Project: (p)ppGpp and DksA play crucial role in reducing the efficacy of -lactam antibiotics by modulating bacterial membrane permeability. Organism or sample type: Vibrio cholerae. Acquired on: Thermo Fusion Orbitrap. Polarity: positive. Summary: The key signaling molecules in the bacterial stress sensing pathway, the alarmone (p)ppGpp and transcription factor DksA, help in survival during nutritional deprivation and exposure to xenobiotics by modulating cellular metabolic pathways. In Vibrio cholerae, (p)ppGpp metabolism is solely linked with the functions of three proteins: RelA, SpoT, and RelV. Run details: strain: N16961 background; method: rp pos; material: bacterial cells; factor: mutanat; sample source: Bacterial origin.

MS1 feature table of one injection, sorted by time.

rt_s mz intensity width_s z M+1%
637 685.4358 3.8e4 20 1 57
637 469.3290 3.1e4 11 - -
637 882.5706 2.5e4 32 1 44
637 316.2847 2.2e4 11 - -
637 563.2652 2.0e4 7 - -
637 413.2663 1.8e4 62 - -
637 559.5173 1.6e4 20 - -
637 725.4788 1.5e4 39 - -
637 69.0700 1.4e4 161 - -
637 563.4650 1.4e4 21 - -
637 734.5324 1.3e4 23 - -
637 706.5017 1.2e4 14 - -
637 759.5738 1.1e4 53 - -
637 617.5122 1.1e4 27 - -
637 353.2662 1.0e4 7 - -
637 656.5828 7.1e3 25 - -
637 89.0598 7.0e3 12 - -
637 485.2877 6.8e3 9 - -
637 277.2649 6.5e3 12 - -
639 431.1550 3.4e4 12 - -
639 483.2718 3.2e4 23 - -
639 415.1826 2.6e4 14 - -
639 553.3898 2.5e4 14 - -
639 709.9824 2.0e4 21 - -
639 505.2537 2.0e4 23 - -
639 465.2613 1.9e4 27 - -
639 580.4448 1.8e4 11 - -
639 330.2099 1.6e4 9 - -
639 245.0508 1.6e4 142 - -
639 736.5408 1.0e4 30 - -
639 552.4966 9.1e3 34 - -
639 717.9667 7.9e3 18 - -
639 679.5991 7.6e3 30 - -
641 355.2149 3.9e4 7 - -
641 531.4079 3.9e4 18 1 38
641 537.5354 3.4e4 27 1 35
641 253.2165 2.2e4 9 - -
641 998.6492 1.8e4 12 - -
641 401.1672 1.3e4 12 - -
641 205.1951 1.3e4 32 - -
641 417.2157 1.2e4 9 - -
641 431.2313 8.3e3 7 - -
642 372.7167 2.9e4 36 2 57
642 307.1906 2.8e4 9 - -
642 329.1724 2.4e4 7 - -
642 701.9930 1.5e4 20 - -
642 696.3672 8.9e3 12 - -
642 790.4313 8.3e3 25 - -
642 319.0333 6.3e3 21 - -
644 685.7094 2.2e4 20 - -
644 695.3544 2.1e4 20 - -
644 824.5222 1.3e4 39 - -
644 693.4551 1.2e4 7 - -
644 686.7029 8.5e3 12 - -
644 690.7313 8.1e3 21 - -
644 223.2057 5.8e3 27 - -
646 696.9752 2.5e4 25 - -
646 650.4761 2.4e4 20 1 42
646 323.2194 1.3e4 7 - -
646 716.4580 1.1e4 12 2 60
648 303.2319 3.2e4 9 - -
648 319.2844 2.7e4 12 - -
648 758.5687 2.0e4 62 - -
648 704.4557 1.6e4 23 2 84
648 708.4733 1.6e4 18 2 85
649 659.9625 2.9e4 25 - -
649 669.0676 2.9e4 25 - -
649 323.2558 2.3e4 9 - -
649 371.7088 2.1e4 18 2 44
649 693.3186 1.7e4 14 - -
649 683.7171 1.7e4 16 - -
649 670.0802 1.2e4 21 - -
649 660.9563 1.1e4 23 - -
649 684.7084 6.6e3 9 - -
649 700.4832 6.0e3 11 - -
649 277.2163 6.0e3 14 - -
649 724.4711 5.8e3 12 - -
651 200.2009 1.3e4 20 - -
651 328.3211 1.3e4 9 - -
651 697.4768 1.1e4 27 - -
651 707.9691 9.5e3 7 - -
651 265.2526 9.4e3 9 - -
653 727.4610 3.8e4 9 1 51
653 695.4646 3.7e4 16 2 88
653 366.3731 3.7e4 14 1 34
653 766.5315 3.7e4 7 - -
653 282.2791 3.4e4 7 - -
653 359.7089 3.1e4 27 2 39
653 771.4873 2.7e4 9 - -
653 414.3213 2.6e4 7 - -
653 703.4511 2.5e4 14 2 77
653 485.3476 2.0e4 7 - -
653 810.5566 2.0e4 9 - -
653 441.3212 1.8e4 11 - -
653 350.2665 1.7e4 7 - -
653 692.4554 1.3e4 11 - -
653 482.8126 1.1e4 7 - -
653 340.3938 8.7e3 12 - -
653 121.0165 8.2e3 16 - -
653 702.4482 7.3e3 18 - -
655 573.4001 2.5e4 7 - -
655 617.4271 2.4e4 7 - -
655 675.4748 2.2e4 16 2 93
655 529.3733 2.2e4 9 - -
655 687.9790 2.0e4 16 1 57
655 661.4504 1.5e4 7 - -
655 514.6513 1.2e4 11 - -
655 664.6525 1.2e4 12 - -
655 443.2978 8.7e3 7 - -
655 688.2693 8.3e3 14 - -
655 732.4674 7.0e3 14 - -
655 169.0814 6.9e3 7 - -
655 141.9586 6.2e3 30 - -
657 664.2830 2.3e4 18 1 40
657 691.4518 2.3e4 11 2 70
657 608.4294 1.4e4 9 - -
657 343.7339 1.2e4 18 - -
657 711.9698 1.1e4 36 - -
657 708.4549 9.5e3 20 - -
657 737.5806 8.5e3 14 - -
657 166.2467 6.6e3 11 - -
658 664.2727 1.4e4 16 1 64
658 825.5570 1.1e4 18 - -
660 371.1627 4.0e4 16 1 22
660 450.3191 3.0e4 5 - -
660 352.7391 2.4e4 20 2 32
660 664.7063 1.8e4 23 - -
660 445.1705 1.6e4 12 - -
660 764.4170 1.6e4 21 - -
660 186.0041 1.5e4 11 - -
660 376.1742 1.5e4 12 - -
660 664.6855 1.4e4 11 - -
660 344.2255 1.0e4 9 - -
660 692.9552 8.2e3 11 - -
660 289.2162 7.1e3 9 - -
662 627.4675 3.1e4 7 1 42
662 540.4193 2.4e4 14 - -
662 429.1984 1.7e4 14 - -
662 300.2897 1.0e4 7 - -
662 519.3773 9.1e3 11 - -
662 748.4419 7.3e3 14 - -
662 413.2207 7.3e3 11 - -
664 242.2478 1.2e4 9 - -
664 994.6712 7.8e3 18 - -
665 352.3211 4.2e4 7 - -
665 584.5251 4.2e4 21 1 37
665 235.2056 2.8e4 9 - -
665 381.2976 2.8e4 7 - -
665 714.5060 2.5e4 23 - -
665 397.1722 1.2e4 7 - -
665 648.4685 9.7e3 11 - -
665 997.4090 9.7e3 20 - -
665 521.3450 7.4e3 9 - -
667 261.2213 3.1e4 32 - -
667 321.3152 2.7e4 9 - -
667 451.4259 2.4e4 7 - -
667 719.5309 1.9e4 16 - -
667 372.2931 1.8e4 21 - -
667 424.2722 1.6e4 12 - -
667 508.5455 1.4e4 52 - -
667 775.5503 8.8e3 12 - -
669 737.5010 2.8e4 12 - -
669 776.5728 2.7e4 14 1 42
669 680.4868 2.6e4 9 - -
669 528.4987 2.2e4 14 - -
669 443.8073 2.1e4 11 - -
669 781.5285 2.0e4 9 - -
669 422.2947 1.9e4 11 - -
669 671.4953 1.9e4 12 - -
669 298.3105 1.9e4 7 - -
669 421.7943 1.9e4 12 - -
669 852.7474 1.9e4 9 - -
669 369.7498 1.9e4 20 2 53
669 615.4969 1.8e4 14 1 46
669 365.7390 1.4e4 16 - -
669 399.7813 1.4e4 11 - -
669 820.5981 1.3e4 12 - -
669 752.5219 1.3e4 25 - -
669 715.5222 1.1e4 12 - -
671 588.5016 1.3e4 34 - -
671 384.7463 8.7e3 14 - -
671 552.4965 7.1e3 14 - -
671 257.1359 5.3e3 18 - -
673 179.0703 2.3e4 14 - -
673 610.5400 2.2e4 21 1 46
673 567.4987 1.5e4 25 - -
673 339.2894 1.1e4 21 - -
673 273.2213 1.0e4 28 - -
673 452.5193 1.0e4 18 - -
673 593.5143 7.1e3 16 - -
674 708.4732 2.8e4 30 2 86
674 658.4408 2.1e4 12 - -
674 283.2032 1.5e4 7 - -
674 560.4704 1.4e4 21 - -
674 700.9860 1.0e4 20 - -
674 986.6558 8.6e3 16 - -
674 732.5160 7.8e3 21 - -
674 757.4335 6.9e3 27 - -
676 672.4929 1.2e4 11 - -
676 724.4716 1.1e4 39 - -
